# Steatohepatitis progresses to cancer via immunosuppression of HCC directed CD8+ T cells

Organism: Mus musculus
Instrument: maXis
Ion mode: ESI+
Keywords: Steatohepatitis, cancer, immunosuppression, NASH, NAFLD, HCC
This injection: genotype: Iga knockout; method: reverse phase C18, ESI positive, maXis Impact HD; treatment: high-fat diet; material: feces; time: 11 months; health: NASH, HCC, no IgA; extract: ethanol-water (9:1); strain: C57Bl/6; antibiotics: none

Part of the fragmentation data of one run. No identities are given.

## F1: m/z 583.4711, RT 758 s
• Mz=583.4680 i=100
• Mz=581.4409 i=37
• Mz=581.3690 i=14
• Mz=568.5172 i=13
• Mz=569.4929 i=9
• Mz=279.2242 i=8
• Mz=523.4426 i=8
• Mz=546.4826 i=8
• Mz=565.4636 i=8
• Mz=548.5442 i=8
• Mz=485.4022 i=7
• Mz=580.4366 i=7
• Mz=175.1480 i=7
• Mz=147.1180 i=7
• Mz=203.1781 i=7
• Mz=275.1546 i=6
• Mz=353.2192 i=6
• Mz=547.4589 i=6
• Mz=580.4769 i=6
• Mz=115.0720 i=6
• Mz=411.3212 i=6
• Mz=563.5224 i=6

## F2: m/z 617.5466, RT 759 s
• Mz=617.5466 i=100
• Mz=615.4855 i=25
• Mz=615.5195 i=25
• Mz=571.5126 i=16
• Mz=614.4510 i=13
• Mz=145.1013 i=11
• Mz=615.3888 i=11
• Mz=614.5187 i=10
• Mz=489.3913 i=9
• Mz=81.0683 i=9
• Mz=389.3348 i=9
• Mz=216.1870 i=7
• Mz=572.5048 i=7
• Mz=82.0684 i=6
• Mz=614.5856 i=6
• Mz=490.3931 i=6
• Mz=137.1291 i=6
• Mz=183.0399 i=6
• Mz=307.2581 i=6
• Mz=279.2293 i=6
• Mz=137.0932 i=5
• Mz=183.1310 i=5

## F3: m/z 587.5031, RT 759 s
• Mz=587.5040 i=100
• Mz=585.4850 i=56
• Mz=584.4683 i=22
• Mz=264.2706 i=14
• Mz=568.5297 i=14
• Mz=569.4883 i=9
• Mz=566.5526 i=6
• Mz=548.5408 i=6
• Mz=293.2377 i=5
• Mz=550.5157 i=5
• Mz=173.1300 i=4
• Mz=308.2394 i=4
• Mz=567.4789 i=4
• Mz=121.0979 i=4
• Mz=319.2586 i=4
• Mz=191.1741 i=4
• Mz=219.2151 i=4
• Mz=195.1350 i=4
• Mz=417.3790 i=4
• Mz=585.5908 i=4
• Mz=135.0818 i=4
• Mz=367.3581 i=4

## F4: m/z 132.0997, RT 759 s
• Mz=132.1001 i=100
• Mz=86.0926 i=68
• Mz=121.9639 i=31
• Mz=115.9589 i=11
• Mz=109.0187 i=7
• Mz=122.0266 i=7
• Mz=100.0128 i=7
• Mz=83.0339 i=5

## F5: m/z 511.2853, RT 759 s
• Mz=142.9363 i=100
• Mz=511.2869 i=29
• Mz=160.9574 i=12
• Mz=144.9333 i=11
• Mz=508.5416 i=9
• Mz=355.3317 i=9
• Mz=508.3321 i=8
• Mz=351.3728 i=7
• Mz=429.8187 i=7
• Mz=475.4630 i=6
• Mz=509.3203 i=6
• Mz=160.9949 i=6
• Mz=397.3396 i=5
• Mz=488.3949 i=5
• Mz=279.1439 i=5
• Mz=174.9891 i=5
• Mz=256.2618 i=5
• Mz=270.3148 i=4
• Mz=283.1773 i=4
• Mz=360.3142 i=4
• Mz=468.3867 i=4
• Mz=509.1327 i=4

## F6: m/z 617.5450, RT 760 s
• Mz=617.5491 i=100
• Mz=489.3849 i=47
• Mz=615.3975 i=39
• Mz=615.4573 i=38
• Mz=615.5404 i=32
• Mz=603.4985 i=29
• Mz=614.5167 i=20
• Mz=571.5112 i=16
• Mz=585.4866 i=13
• Mz=601.4669 i=12
• Mz=604.4999 i=11
• Mz=99.0859 i=11
• Mz=369.3742 i=11
• Mz=235.2464 i=10
• Mz=419.3841 i=9
• Mz=574.5263 i=9
• Mz=573.3896 i=9
• Mz=573.5399 i=9
• Mz=349.3077 i=8
• Mz=177.9886 i=8
• Mz=231.0838 i=8
• Mz=261.2196 i=8

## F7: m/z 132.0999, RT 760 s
• Mz=86.0928 i=100
• Mz=132.0986 i=58
• Mz=121.9622 i=13
• Mz=109.0157 i=7
• Mz=87.9993 i=6
• Mz=91.0522 i=5
• Mz=112.0142 i=4
• Mz=105.9957 i=4
• Mz=97.0058 i=4
• Mz=87.0963 i=3
• Mz=94.9452 i=3
• Mz=111.0163 i=3

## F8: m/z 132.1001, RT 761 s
• Mz=132.1007 i=100
• Mz=86.0928 i=77
• Mz=121.9630 i=14
• Mz=87.0977 i=11
• Mz=79.0508 i=8
• Mz=111.0173 i=6
• Mz=92.9003 i=6
• Mz=86.0639 i=5
• Mz=115.9608 i=5

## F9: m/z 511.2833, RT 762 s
• Mz=142.9366 i=100
• Mz=511.2776 i=13
• Mz=160.9456 i=9
• Mz=135.1150 i=8
• Mz=144.9312 i=7
• Mz=183.9978 i=5
• Mz=282.2779 i=5
• Mz=211.1999 i=4
• Mz=265.2414 i=4
• Mz=177.1248 i=4
• Mz=508.2220 i=4
• Mz=113.0585 i=4
• Mz=151.1094 i=4
• Mz=464.4272 i=4
• Mz=247.2436 i=4
• Mz=277.2142 i=4
• Mz=439.3862 i=3
• Mz=283.2531 i=3
• Mz=489.8170 i=3
• Mz=161.1339 i=3
• Mz=311.1823 i=3
• Mz=381.3171 i=3

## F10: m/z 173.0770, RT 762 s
• Mz=173.0784 i=100
• Mz=130.0609 i=33
• Mz=113.0722 i=15
• Mz=151.9347 i=6

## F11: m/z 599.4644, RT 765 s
• Mz=597.5206 i=100
• Mz=599.4656 i=91
• Mz=597.4489 i=51
• Mz=585.4891 i=19
• Mz=389.3395 i=18
• Mz=489.3934 i=13
• Mz=596.5948 i=13
• Mz=417.3776 i=12
• Mz=596.4325 i=10
• Mz=597.5960 i=8
• Mz=328.3195 i=7
• Mz=307.2522 i=6
• Mz=443.3519 i=6
• Mz=412.3194 i=5
• Mz=90.0545 i=5
• Mz=503.4106 i=5
• Mz=199.1047 i=5
• Mz=489.3519 i=5
• Mz=217.1517 i=5
• Mz=215.1486 i=4
• Mz=348.2633 i=4
• Mz=135.1109 i=4

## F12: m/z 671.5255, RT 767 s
• Mz=671.5300 i=100
• Mz=669.5106 i=65
• Mz=668.4919 i=16
• Mz=669.9674 i=10
• Mz=668.4296 i=8
• Mz=263.1671 i=7
• Mz=602.5121 i=7
• Mz=653.5316 i=6
• Mz=117.0879 i=6
• Mz=264.1750 i=6
• Mz=347.2538 i=6
• Mz=574.8892 i=6
• Mz=667.4943 i=6
• Mz=668.6175 i=6
• Mz=557.8835 i=5
• Mz=375.2092 i=5
• Mz=324.2046 i=5
• Mz=515.4372 i=5
• Mz=668.9606 i=5
• Mz=669.5760 i=5
• Mz=493.6627 i=5
• Mz=342.2488 i=4

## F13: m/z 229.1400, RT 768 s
• Mz=229.1418 i=100
• Mz=119.9709 i=11
• Mz=184.8886 i=8
• Mz=150.0688 i=8
• Mz=121.9710 i=7
• Mz=145.9534 i=6
• Mz=186.1052 i=6
• Mz=148.0861 i=5
• Mz=202.0891 i=5
• Mz=163.9293 i=4

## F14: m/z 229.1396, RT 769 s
• Mz=229.1405 i=100
• Mz=188.9853 i=10
• Mz=211.1248 i=10
• Mz=171.1369 i=8
• Mz=186.9810 i=7

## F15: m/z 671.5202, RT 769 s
• Mz=671.5226 i=100
• Mz=669.5057 i=51
• Mz=669.4247 i=13
• Mz=668.4792 i=10
• Mz=263.1645 i=8
• Mz=668.5294 i=5
• Mz=252.1840 i=4
• Mz=409.2884 i=4
• Mz=668.6083 i=4
• Mz=307.9498 i=4
• Mz=635.5014 i=4
• Mz=186.1237 i=3
• Mz=669.1072 i=3
• Mz=669.9501 i=3
• Mz=289.1729 i=3
• Mz=135.1134 i=3
• Mz=369.0491 i=3
• Mz=602.5131 i=3
• Mz=612.4305 i=3
• Mz=219.1360 i=3
• Mz=261.1418 i=3
• Mz=131.0856 i=3

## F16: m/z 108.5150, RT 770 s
• Mz=108.5136 i=100
• Mz=99.5099 i=80
• Mz=97.5064 i=31

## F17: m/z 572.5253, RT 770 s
• Mz=572.5263 i=100
• Mz=554.5150 i=43
• Mz=282.2782 i=32
• Mz=264.2661 i=20
• Mz=300.2896 i=17
• Mz=536.5059 i=16
• Mz=555.5215 i=15
• Mz=283.2833 i=10
• Mz=265.2510 i=9
• Mz=272.2588 i=7
• Mz=314.2641 i=5
• Mz=252.2689 i=5
• Mz=569.4165 i=5
• Mz=267.2740 i=4
• Mz=518.5051 i=4
• Mz=536.4522 i=4
• Mz=556.5164 i=3
• Mz=138.0903 i=3
• Mz=270.2828 i=3
• Mz=164.9220 i=3
• Mz=301.2847 i=3
• Mz=318.2994 i=3

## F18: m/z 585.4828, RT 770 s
• Mz=585.4844 i=100
• Mz=583.4719 i=43
• Mz=582.3967 i=12
• Mz=582.5468 i=9
• Mz=582.4905 i=9
• Mz=582.4369 i=8
• Mz=443.3500 i=7
• Mz=282.2824 i=7
• Mz=219.1075 i=5
• Mz=567.5161 i=5
• Mz=297.2809 i=4
• Mz=306.2823 i=4
• Mz=505.4489 i=4
• Mz=453.3284 i=4
• Mz=568.4850 i=4
• Mz=583.5787 i=4
• Mz=319.2724 i=4
• Mz=465.4589 i=4
• Mz=582.8641 i=4
• Mz=301.3029 i=4
• Mz=570.4988 i=4
• Mz=189.1635 i=4

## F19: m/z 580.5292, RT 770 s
• Mz=580.5321 i=100
• Mz=264.2682 i=42
• Mz=300.2886 i=35
• Mz=562.5300 i=33
• Mz=282.2782 i=28
• Mz=164.9171 i=27
• Mz=577.4692 i=22
• Mz=318.3038 i=18
• Mz=563.5212 i=17
• Mz=149.1295 i=15
• Mz=561.4745 i=15
• Mz=544.5140 i=14
• Mz=472.2708 i=13
• Mz=252.2617 i=12
• Mz=265.2523 i=12
• Mz=193.1592 i=12
• Mz=387.3735 i=12
• Mz=577.5250 i=12
• Mz=265.2722 i=11
• Mz=270.2783 i=11
• Mz=333.2499 i=11
• Mz=483.9333 i=11

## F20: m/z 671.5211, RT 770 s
• Mz=671.5220 i=100
• Mz=669.5071 i=47
• Mz=669.4174 i=15
• Mz=668.5005 i=13
• Mz=669.9688 i=11
• Mz=263.1667 i=6
• Mz=668.5594 i=5
• Mz=345.2356 i=5
• Mz=331.2726 i=4
• Mz=364.2573 i=4
• Mz=217.1974 i=4
• Mz=289.1289 i=4
• Mz=653.5066 i=3
• Mz=137.1008 i=3
• Mz=201.1631 i=3
• Mz=347.2582 i=3
• Mz=616.5352 i=3
• Mz=327.2698 i=3
• Mz=583.4008 i=3
• Mz=195.1384 i=3
• Mz=326.2653 i=3
• Mz=614.7710 i=3

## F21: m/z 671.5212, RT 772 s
• Mz=671.5195 i=100
• Mz=669.5062 i=55
• Mz=668.4951 i=11
• Mz=669.4345 i=10
• Mz=364.2531 i=6
• Mz=347.2596 i=6
• Mz=307.1924 i=4
• Mz=669.3646 i=4
• Mz=293.1761 i=4
• Mz=152.1505 i=4
• Mz=668.4112 i=4
• Mz=302.2191 i=3
• Mz=261.1486 i=3
• Mz=275.2079 i=3
• Mz=637.5627 i=3
• Mz=669.3295 i=3
• Mz=669.5938 i=3
• Mz=305.8692 i=3
• Mz=193.1223 i=3
• Mz=305.1761 i=3
• Mz=432.3604 i=3
• Mz=154.0959 i=2

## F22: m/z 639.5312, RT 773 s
• Mz=639.5314 i=100
• Mz=637.5112 i=20
• Mz=527.4850 i=17
• Mz=145.0563 i=16
• Mz=623.4951 i=14
• Mz=619.5176 i=13
• Mz=544.4825 i=12
• Mz=636.4703 i=11
• Mz=399.2791 i=10
• Mz=528.4826 i=9
• Mz=83.0803 i=9
• Mz=637.4621 i=9
• Mz=526.4604 i=9
• Mz=101.0709 i=8
• Mz=624.5023 i=8
• Mz=161.1378 i=8
• Mz=294.2404 i=8
• Mz=237.2191 i=8
• Mz=381.2726 i=8
• Mz=106.0500 i=7
• Mz=636.4226 i=7
• Mz=284.2625 i=7

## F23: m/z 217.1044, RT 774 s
• Mz=217.1051 i=100
• Mz=215.2523 i=11
• Mz=210.8840 i=9
• Mz=107.0579 i=8
• Mz=133.9285 i=5

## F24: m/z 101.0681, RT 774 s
• Mz=101.0684 i=100
• Mz=89.0000 i=12
• Mz=98.0052 i=4

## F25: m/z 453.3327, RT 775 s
• Mz=453.3335 i=100
• Mz=187.0359 i=67
• Mz=188.0320 i=5
• Mz=393.2031 i=4
• Mz=451.2101 i=3
• Mz=367.2067 i=3
• Mz=228.0507 i=3
• Mz=104.1014 i=3
• Mz=181.0594 i=3
• Mz=237.1024 i=3
• Mz=437.3576 i=3
• Mz=408.3366 i=3
• Mz=415.2016 i=3
• Mz=249.1031 i=2
• Mz=257.2300 i=2
• Mz=309.2787 i=2
• Mz=186.0734 i=2
• Mz=451.3466 i=2
• Mz=168.1383 i=2

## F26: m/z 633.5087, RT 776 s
• Mz=633.5095 i=100
• Mz=630.5125 i=72
• Mz=631.5073 i=43
• Mz=421.3710 i=17
• Mz=271.2254 i=17
• Mz=631.4307 i=13
• Mz=619.5186 i=12
• Mz=235.1295 i=11
• Mz=527.4785 i=11
• Mz=614.5028 i=10
• Mz=189.1616 i=10
• Mz=543.4696 i=9
• Mz=544.4604 i=8
• Mz=494.3978 i=8
• Mz=585.4752 i=8
• Mz=271.1779 i=7
• Mz=375.2975 i=7
• Mz=630.6200 i=7
• Mz=132.1022 i=6
• Mz=617.5117 i=6
• Mz=501.4423 i=6
• Mz=279.2368 i=6

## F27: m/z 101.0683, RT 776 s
• Mz=101.0685 i=100
• Mz=98.0091 i=7

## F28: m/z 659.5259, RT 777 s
• Mz=659.5230 i=100
• Mz=657.5068 i=39
• Mz=656.4830 i=8
• Mz=656.5301 i=6
• Mz=307.2585 i=6
• Mz=656.3636 i=5
• Mz=101.0665 i=4
• Mz=97.0988 i=4
• Mz=233.1759 i=4
• Mz=447.3863 i=4
• Mz=567.4754 i=4
• Mz=369.3533 i=3
• Mz=617.4089 i=3
• Mz=633.4163 i=3
• Mz=523.4609 i=3
• Mz=419.3213 i=3
• Mz=467.8097 i=3
• Mz=122.0583 i=3
• Mz=137.1040 i=3
• Mz=267.2184 i=3
• Mz=337.1146 i=3
• Mz=421.2715 i=3

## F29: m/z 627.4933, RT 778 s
• Mz=627.4955 i=100
• Mz=625.4814 i=69
• Mz=625.5519 i=8
• Mz=625.4251 i=6
• Mz=611.5038 i=5
• Mz=625.3973 i=5
• Mz=318.2170 i=4
• Mz=624.5306 i=4
• Mz=609.4879 i=4
• Mz=344.2290 i=3
• Mz=371.1000 i=3
• Mz=610.4891 i=3
• Mz=625.3398 i=2
• Mz=525.3992 i=2
• Mz=330.2514 i=2
• Mz=624.4739 i=2
• Mz=585.4954 i=2
• Mz=223.1370 i=2
• Mz=243.1366 i=2
• Mz=429.3709 i=2
• Mz=314.1971 i=2
• Mz=111.0757 i=2

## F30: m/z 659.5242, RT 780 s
• Mz=659.5249 i=100
• Mz=657.5175 i=25
• Mz=656.4907 i=8
• Mz=235.1286 i=6
• Mz=447.3770 i=6
• Mz=656.5295 i=6
• Mz=357.2770 i=4
• Mz=617.4160 i=4
• Mz=123.1134 i=4
• Mz=134.0265 i=4
• Mz=128.0324 i=4
• Mz=621.4708 i=4
• Mz=520.3419 i=3
• Mz=626.8801 i=3
• Mz=377.1715 i=3
• Mz=657.4155 i=3
• Mz=572.0963 i=3
• Mz=165.1638 i=3
• Mz=402.2647 i=3
• Mz=623.4720 i=3
• Mz=523.4699 i=3
• Mz=281.2036 i=3

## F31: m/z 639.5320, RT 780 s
• Mz=639.5303 i=100
• Mz=545.5003 i=48
• Mz=527.4819 i=37
• Mz=528.4827 i=33
• Mz=636.5352 i=14
• Mz=83.0832 i=14
• Mz=637.5164 i=13
• Mz=546.4803 i=12
• Mz=637.4788 i=12
• Mz=621.5511 i=12
• Mz=111.0673 i=10
• Mz=341.2879 i=10
• Mz=123.1111 i=9
• Mz=517.5016 i=9
• Mz=603.4440 i=8
• Mz=605.4502 i=8
• Mz=263.2760 i=8
• Mz=301.2961 i=8
• Mz=221.1882 i=8
• Mz=97.0996 i=7
• Mz=619.5287 i=7
• Mz=627.5259 i=7

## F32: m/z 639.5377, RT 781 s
• Mz=639.5317 i=100
• Mz=527.4860 i=33
• Mz=545.4923 i=26
• Mz=528.4864 i=17
• Mz=619.5310 i=16
• Mz=546.4991 i=12
• Mz=499.4941 i=12
• Mz=637.5099 i=12
• Mz=517.4974 i=9
• Mz=605.4603 i=8
• Mz=95.0809 i=8
• Mz=500.4877 i=8
• Mz=636.5245 i=7
• Mz=123.1172 i=7
• Mz=121.0991 i=7
• Mz=637.6702 i=6
• Mz=387.3325 i=5
• Mz=505.6803 i=5
• Mz=621.5287 i=5
• Mz=137.1301 i=5
• Mz=247.1724 i=5
• Mz=518.4968 i=5

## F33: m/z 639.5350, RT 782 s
• Mz=639.5283 i=100
• Mz=527.4818 i=34
• Mz=545.4930 i=25
• Mz=637.5176 i=18
• Mz=546.5009 i=13
• Mz=123.1193 i=13
• Mz=619.5249 i=10
• Mz=528.4862 i=8
• Mz=95.0830 i=8
• Mz=97.0988 i=8
• Mz=620.5359 i=7
• Mz=636.5270 i=7
• Mz=150.1317 i=7
• Mz=275.2414 i=7
• Mz=636.4410 i=7
• Mz=509.4626 i=6
• Mz=177.1616 i=6
• Mz=179.1456 i=6
• Mz=325.2097 i=5
• Mz=499.4355 i=5
• Mz=187.1436 i=5
• Mz=605.3992 i=5

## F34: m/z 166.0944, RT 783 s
• Mz=166.0959 i=100
• Mz=124.0903 i=19
• Mz=83.0568 i=10
• Mz=142.0661 i=10
• Mz=126.0969 i=9
• Mz=109.0715 i=8
• Mz=120.0778 i=8
• Mz=147.0894 i=8
• Mz=150.0652 i=7
• Mz=125.0783 i=5
• Mz=84.0336 i=4

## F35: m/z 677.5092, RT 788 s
• Mz=677.5078 i=100
• Mz=675.5165 i=12
• Mz=674.5270 i=9
• Mz=590.4665 i=4
• Mz=496.8233 i=3
• Mz=639.3834 i=3
• Mz=244.1720 i=3
• Mz=660.5057 i=3
• Mz=128.0306 i=3
• Mz=615.5130 i=2
• Mz=255.0715 i=2
• Mz=591.5266 i=2
• Mz=307.7043 i=2
• Mz=435.2688 i=2
• Mz=305.8709 i=2
• Mz=371.7430 i=2
• Mz=383.2959 i=2
• Mz=637.4937 i=2
• Mz=661.7119 i=2
• Mz=123.1156 i=2
• Mz=575.2803 i=2
• Mz=293.2098 i=2

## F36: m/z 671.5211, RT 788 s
• Mz=671.5204 i=100
• Mz=669.5084 i=46
• Mz=669.4308 i=15
• Mz=668.4905 i=11
• Mz=291.1523 i=7
• Mz=347.2530 i=6
• Mz=668.5514 i=6
• Mz=548.6974 i=5
• Mz=281.2983 i=5
• Mz=351.3488 i=5
• Mz=194.1283 i=5
• Mz=286.8530 i=5
• Mz=305.1662 i=5
• Mz=308.2628 i=5
• Mz=263.1550 i=4
• Mz=669.9162 i=4
• Mz=669.6194 i=4
• Mz=467.2836 i=4
• Mz=655.5549 i=4
• Mz=668.4006 i=4
• Mz=347.3221 i=4
• Mz=591.3944 i=4

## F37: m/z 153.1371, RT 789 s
• Mz=153.1362 i=100
• Mz=110.0692 i=5
• Mz=125.0643 i=5
• Mz=134.0886 i=4

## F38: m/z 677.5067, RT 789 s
• Mz=677.5092 i=100
• Mz=675.5009 i=12
• Mz=674.5355 i=10
• Mz=675.5459 i=8
• Mz=435.2814 i=7
• Mz=675.4598 i=5
• Mz=590.4863 i=4
• Mz=554.8848 i=3
• Mz=348.2502 i=3
• Mz=189.1303 i=3
• Mz=554.4055 i=2
• Mz=473.6638 i=2
• Mz=151.1481 i=2
• Mz=436.2843 i=2
• Mz=589.5021 i=2
• Mz=674.4703 i=2
• Mz=179.0096 i=2
• Mz=659.4793 i=2
• Mz=135.1177 i=2
• Mz=177.1259 i=2
• Mz=577.4754 i=2
• Mz=675.3964 i=2

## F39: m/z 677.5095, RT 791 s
• Mz=677.5068 i=100
• Mz=675.5121 i=16
• Mz=674.5439 i=13
• Mz=590.4766 i=5
• Mz=591.4885 i=4
• Mz=373.2749 i=3
• Mz=385.2203 i=3
• Mz=264.8590 i=3
• Mz=673.5333 i=2
• Mz=278.1497 i=2
• Mz=474.9833 i=2
• Mz=205.1679 i=2
• Mz=267.1751 i=2
• Mz=348.2508 i=2
• Mz=143.0568 i=2
• Mz=362.1655 i=2
• Mz=661.5670 i=2
• Mz=163.1440 i=2
• Mz=234.1896 i=2
• Mz=314.7012 i=2
• Mz=435.2974 i=2
• Mz=124.0814 i=2

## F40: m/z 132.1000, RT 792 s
• Mz=132.0995 i=100
• Mz=86.0935 i=90
• Mz=121.9636 i=32
• Mz=111.0164 i=11
• Mz=123.9590 i=11
• Mz=112.0143 i=10
• Mz=106.0102 i=8
• Mz=109.0164 i=8
• Mz=110.0116 i=8
• Mz=88.0361 i=7

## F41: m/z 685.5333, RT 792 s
• Mz=685.5342 i=100
• Mz=683.5194 i=77
• Mz=682.5091 i=20
• Mz=683.4227 i=9
• Mz=682.4564 i=7
• Mz=652.5174 i=7
• Mz=384.2918 i=6
• Mz=366.1349 i=6
• Mz=120.0633 i=6
• Mz=651.4913 i=5
• Mz=627.4352 i=5
• Mz=199.0795 i=5
• Mz=648.3356 i=5
• Mz=264.2658 i=5
• Mz=379.2965 i=5
• Mz=374.2903 i=5
• Mz=282.2793 i=5
• Mz=401.2609 i=5
• Mz=129.0905 i=4
• Mz=667.5815 i=4
• Mz=252.2762 i=4
• Mz=76.0743 i=4

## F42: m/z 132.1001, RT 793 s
• Mz=132.1008 i=100
• Mz=86.0928 i=87
• Mz=111.0177 i=12
• Mz=87.0953 i=11
• Mz=121.9637 i=8
• Mz=118.0239 i=7
• Mz=112.0126 i=6
• Mz=120.0260 i=6
• Mz=123.9618 i=6
• Mz=97.0051 i=5
• Mz=122.9663 i=5
• Mz=78.9939 i=3

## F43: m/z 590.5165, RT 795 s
• Mz=587.4959 i=100
• Mz=590.5226 i=69
• Mz=588.5039 i=35
• Mz=573.5228 i=23
• Mz=572.5199 i=22
• Mz=320.2823 i=16
• Mz=587.4354 i=16
• Mz=111.1187 i=15
• Mz=527.4500 i=13
• Mz=97.1020 i=13
• Mz=264.2075 i=13
• Mz=133.0995 i=12
• Mz=283.2835 i=11
• Mz=373.3509 i=11
• Mz=142.9404 i=11
• Mz=371.2926 i=11
• Mz=405.3853 i=11
• Mz=159.1142 i=10
• Mz=323.2895 i=10
• Mz=527.4768 i=10
• Mz=189.1625 i=10
• Mz=122.1016 i=10

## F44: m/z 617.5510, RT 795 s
• Mz=617.5561 i=100
• Mz=615.5303 i=89
• Mz=614.5248 i=44
• Mz=571.5157 i=30
• Mz=573.5168 i=29
• Mz=83.0820 i=27
• Mz=119.0812 i=23
• Mz=151.1456 i=22
• Mz=145.0987 i=20
• Mz=527.4911 i=19
• Mz=572.5074 i=19
• Mz=175.1384 i=19
• Mz=249.2371 i=19
• Mz=515.3915 i=19
• Mz=179.1138 i=18
• Mz=263.2692 i=18
• Mz=590.5957 i=17
• Mz=139.1089 i=17
• Mz=217.2052 i=17
• Mz=309.2941 i=16
• Mz=97.0983 i=16
• Mz=399.3602 i=16

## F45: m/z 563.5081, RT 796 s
• Mz=264.2676 i=100
• Mz=544.5093 i=94
• Mz=561.4893 i=56
• Mz=545.5062 i=46
• Mz=282.2766 i=23
• Mz=252.2667 i=19
• Mz=546.5098 i=18
• Mz=265.2640 i=18
• Mz=527.4817 i=15
• Mz=391.3969 i=11
• Mz=262.2526 i=10
• Mz=83.0809 i=9
• Mz=543.4737 i=8
• Mz=263.2369 i=8
• Mz=283.2821 i=7
• Mz=563.5065 i=7
• Mz=561.3644 i=7
• Mz=547.5092 i=7
• Mz=157.1201 i=6
• Mz=263.1499 i=6
• Mz=119.0871 i=6
• Mz=526.4979 i=6

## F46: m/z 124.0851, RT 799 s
• Mz=124.0857 i=100
• Mz=123.9641 i=16
• Mz=123.0925 i=14
• Mz=124.0389 i=9

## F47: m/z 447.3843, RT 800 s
• Mz=447.3869 i=100
• Mz=165.0898 i=42
• Mz=135.0789 i=19
• Mz=430.3749 i=15
• Mz=429.3777 i=14
• Mz=205.1225 i=11
• Mz=163.0690 i=9
• Mz=181.0888 i=8
• Mz=212.9457 i=8
• Mz=149.0589 i=8
• Mz=149.0966 i=8
• Mz=166.0961 i=8
• Mz=235.1306 i=7
• Mz=341.1981 i=7
• Mz=165.0585 i=7
• Mz=249.1826 i=7
• Mz=151.0751 i=6
• Mz=233.1507 i=6
• Mz=360.0149 i=5
• Mz=163.0522 i=5
• Mz=359.0308 i=5
• Mz=164.0766 i=5

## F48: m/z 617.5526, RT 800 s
• Mz=617.5503 i=100
• Mz=615.5358 i=61
• Mz=161.1333 i=36
• Mz=614.5225 i=33
• Mz=615.4987 i=30
• Mz=571.5109 i=27
• Mz=307.2565 i=25
• Mz=135.1148 i=23
• Mz=337.2791 i=21
• Mz=149.0921 i=19
• Mz=494.5015 i=19
• Mz=573.5746 i=17
• Mz=166.0981 i=15
• Mz=506.4521 i=15
• Mz=137.0712 i=13
• Mz=433.3471 i=13
• Mz=476.5061 i=13
• Mz=615.4249 i=13
• Mz=195.1385 i=12
• Mz=349.9540 i=12
• Mz=109.0966 i=12
• Mz=151.1511 i=12

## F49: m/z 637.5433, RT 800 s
• Mz=635.5206 i=100
• Mz=527.4907 i=48
• Mz=337.2788 i=48
• Mz=601.5114 i=40
• Mz=545.4796 i=36
• Mz=163.1479 i=26
• Mz=602.5330 i=24
• Mz=81.0677 i=23
• Mz=509.4657 i=23
• Mz=151.1455 i=20
• Mz=305.2596 i=20
• Mz=229.1985 i=19
• Mz=119.0817 i=19
• Mz=313.2801 i=19
• Mz=95.0835 i=18
• Mz=439.4000 i=17
• Mz=147.1134 i=16
• Mz=546.5085 i=15
• Mz=634.4948 i=15
• Mz=265.2443 i=14
• Mz=307.2655 i=13
• Mz=619.5107 i=13

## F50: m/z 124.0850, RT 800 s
• Mz=124.0854 i=100
• Mz=107.0586 i=2

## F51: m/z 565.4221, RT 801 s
• Mz=565.4230 i=100
• Mz=264.2679 i=52
• Mz=544.5084 i=49
• Mz=405.3735 i=26
• Mz=545.5072 i=24
• Mz=330.2515 i=15
• Mz=265.2712 i=13
• Mz=282.2779 i=12
• Mz=258.1556 i=10
• Mz=546.5106 i=8
• Mz=547.5063 i=6
• Mz=173.0931 i=6
• Mz=527.4930 i=5
• Mz=529.4994 i=5
• Mz=406.3740 i=5
• Mz=259.1631 i=4
• Mz=253.2686 i=4
• Mz=331.2626 i=4
• Mz=387.3677 i=4
• Mz=191.1059 i=3
• Mz=243.1381 i=3
• Mz=526.4997 i=3

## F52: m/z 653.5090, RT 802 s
• Mz=653.5119 i=100
• Mz=651.5009 i=19
• Mz=346.2531 i=7
• Mz=318.2297 i=7
• Mz=273.1832 i=6
• Mz=347.2542 i=5
• Mz=650.5551 i=5
• Mz=275.1630 i=4
• Mz=358.2469 i=4
• Mz=345.2399 i=4
• Mz=584.5018 i=4
• Mz=330.2512 i=3
• Mz=258.9386 i=3
• Mz=333.2442 i=3
• Mz=173.0528 i=3
• Mz=209.1536 i=3
• Mz=319.2211 i=3
• Mz=307.2669 i=3
• Mz=651.3954 i=3
• Mz=588.1661 i=3
• Mz=259.1667 i=3
• Mz=312.6614 i=3

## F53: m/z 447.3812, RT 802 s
• Mz=447.3860 i=100
• Mz=165.0913 i=48
• Mz=445.2425 i=15
• Mz=430.3765 i=14
• Mz=429.3745 i=13
• Mz=160.0917 i=11
• Mz=402.3694 i=10
• Mz=166.0737 i=9
• Mz=187.0407 i=8
• Mz=163.0809 i=7
• Mz=177.0917 i=7
• Mz=445.3482 i=7
• Mz=193.0856 i=7
• Mz=428.3574 i=7
• Mz=135.0773 i=5
• Mz=149.0250 i=5
• Mz=384.3645 i=5
• Mz=318.2517 i=4
• Mz=346.3193 i=4

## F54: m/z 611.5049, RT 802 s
• Mz=611.5040 i=100
• Mz=609.4867 i=93
• Mz=493.4973 i=18
• Mz=608.4701 i=18
• Mz=527.4857 i=16
• Mz=545.5020 i=14
• Mz=573.5260 i=13
• Mz=591.5657 i=13
• Mz=609.3392 i=9
• Mz=467.3477 i=9
• Mz=97.0984 i=9
• Mz=135.1144 i=9
• Mz=331.2599 i=8
• Mz=247.2418 i=8
• Mz=332.2986 i=8
• Mz=574.5184 i=7
• Mz=300.2052 i=7
• Mz=241.2000 i=7
• Mz=308.2901 i=7
• Mz=591.5236 i=7
• Mz=248.0033 i=6
• Mz=359.2968 i=6

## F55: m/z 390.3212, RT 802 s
• Mz=106.0624 i=100
• Mz=390.3240 i=14
• Mz=107.0649 i=11
• Mz=105.0676 i=5
• Mz=347.0082 i=5
• Mz=335.0981 i=4
• Mz=167.0767 i=4
• Mz=201.0206 i=4
• Mz=287.1193 i=3
• Mz=157.0164 i=3
• Mz=302.1133 i=3
• Mz=356.3338 i=3
• Mz=363.1851 i=3
• Mz=207.0260 i=2
• Mz=275.2702 i=2
• Mz=373.2688 i=2

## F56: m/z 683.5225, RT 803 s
• Mz=683.5240 i=100
• Mz=680.4751 i=11
• Mz=681.4965 i=10
• Mz=681.5474 i=6
• Mz=649.4655 i=2
• Mz=157.0572 i=2
• Mz=543.5101 i=2
• Mz=117.0872 i=2
• Mz=477.5514 i=2
• Mz=583.9246 i=2
• Mz=680.7440 i=2
• Mz=526.4395 i=2
• Mz=93.0686 i=2
• Mz=328.1985 i=2
• Mz=307.2729 i=2
• Mz=485.3001 i=2
• Mz=528.4816 i=2
• Mz=185.0100 i=2
• Mz=680.4039 i=2
• Mz=680.9606 i=2
• Mz=159.0381 i=2
• Mz=555.4018 i=2

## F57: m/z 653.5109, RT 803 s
• Mz=653.5111 i=100
• Mz=651.4929 i=38
• Mz=346.2481 i=12
• Mz=650.4857 i=7
• Mz=347.2545 i=6
• Mz=145.0975 i=4
• Mz=264.2718 i=4
• Mz=584.5018 i=4
• Mz=180.1101 i=3
• Mz=604.3364 i=3
• Mz=165.0901 i=2
• Mz=143.0871 i=2
• Mz=270.1625 i=2
• Mz=423.3660 i=2
• Mz=340.2615 i=2
• Mz=166.0874 i=2
• Mz=259.1036 i=2
• Mz=287.2017 i=2
• Mz=637.5129 i=2
• Mz=215.0662 i=2
• Mz=305.0037 i=2
• Mz=314.1804 i=2

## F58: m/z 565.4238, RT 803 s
• Mz=565.4249 i=100
• Mz=264.2668 i=29
• Mz=330.2524 i=26
• Mz=173.0910 i=22
• Mz=258.1599 i=22
• Mz=265.2519 i=15
• Mz=282.2804 i=14
• Mz=545.5168 i=12
• Mz=405.3704 i=12
• Mz=544.5156 i=9
• Mz=252.2626 i=6
• Mz=331.2566 i=6
• Mz=259.1636 i=6
• Mz=191.1047 i=5
• Mz=243.1353 i=5
• Mz=406.3846 i=5
• Mz=547.5020 i=4
• Mz=97.1012 i=4
• Mz=308.2988 i=3
• Mz=562.5074 i=3
• Mz=546.5262 i=3
• Mz=529.4695 i=3

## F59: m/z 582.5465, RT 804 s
• Mz=582.5471 i=100
• Mz=300.2903 i=28
• Mz=564.5338 i=24
• Mz=282.2821 i=24
• Mz=283.2652 i=19
• Mz=264.2682 i=19
• Mz=268.3026 i=9
• Mz=580.6025 i=9
• Mz=265.2498 i=9
• Mz=565.5510 i=8
• Mz=266.2514 i=6
• Mz=547.5193 i=5
• Mz=301.2997 i=5
• Mz=254.2956 i=4
• Mz=111.1148 i=4
• Mz=318.3008 i=4
• Mz=106.0635 i=3
• Mz=284.2682 i=3
• Mz=546.5272 i=3
• Mz=252.2717 i=3
• Mz=567.4889 i=3
• Mz=97.0990 i=3

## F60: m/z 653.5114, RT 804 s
• Mz=653.5107 i=100
• Mz=651.5013 i=20
• Mz=346.2461 i=19
• Mz=273.1804 i=6
• Mz=347.2603 i=5
• Mz=330.2753 i=5
• Mz=587.4372 i=4
• Mz=345.2295 i=3
• Mz=651.4034 i=3
• Mz=650.4558 i=3
• Mz=343.2168 i=3
• Mz=418.9873 i=3
• Mz=179.1048 i=3
• Mz=177.1609 i=3
• Mz=147.0813 i=2
• Mz=339.2975 i=2
• Mz=317.1992 i=2
• Mz=350.2941 i=2
• Mz=546.4164 i=2
• Mz=105.0460 i=2
• Mz=650.5462 i=2
• Mz=137.1324 i=2
